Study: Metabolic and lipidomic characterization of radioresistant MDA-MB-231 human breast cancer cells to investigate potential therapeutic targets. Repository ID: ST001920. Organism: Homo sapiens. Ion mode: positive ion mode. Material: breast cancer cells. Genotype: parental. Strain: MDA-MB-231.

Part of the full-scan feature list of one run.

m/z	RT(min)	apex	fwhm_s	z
719.6	0.20	1.6e4	1	-
816.6	0.21	2.9e4	4	-
687.2	0.21	1.9e4	15	-
823.4	0.21	1.8e4	2	-
984.8	0.21	1.6e4	3	-
1088.4	0.21	1.6e4	2	-
762.2	0.21	2.8e4	3	-
1036.5	0.21	2.5e4	13	-
581.1	0.21	2.1e4	2	1
585.2	0.21	1.8e4	5	-
1054.6	0.21	1.8e4	5	-
985.4	0.21	1.8e4	3	-
676.8	0.21	1.7e4	8	1
1168.3	0.21	1.7e4	6	-
1038.8	0.21	1.7e4	5	-
783.6	0.21	2.3e4	8	-
834.2	0.21	2.1e4	7	-
706.5	0.21	2.1e4	3	-
747.4	0.21	2.0e4	2	-
598.9	0.21	1.7e4	3	-
1009.0	0.21	2.6e4	2	-
809.6	0.21	1.7e4	1	-
768.7	0.21	1.7e4	2	-
577.6	0.21	1.6e4	1	-
612.0	0.21	2.4e4	5	-
849.1	0.21	1.6e4	1	-
1015.4	0.21	1.6e4	8	-
643.3	0.21	1.6e4	2	-
615.0	0.22	2.3e4	9	-
1086.1	0.22	1.8e4	1	-
754.5	0.22	1.7e4	1	-
685.7	0.22	1.6e4	1	-
585.1	0.22	2.6e4	11	1
793.0	0.22	2.1e4	4	-
508.8	0.22	2.1e4	1	-
590.8	0.22	2.1e4	7	-
825.0	0.22	1.9e4	8	-
684.1	0.22	1.9e4	3	-
836.4	0.22	1.7e4	5	-
776.2	0.22	1.7e4	5	-
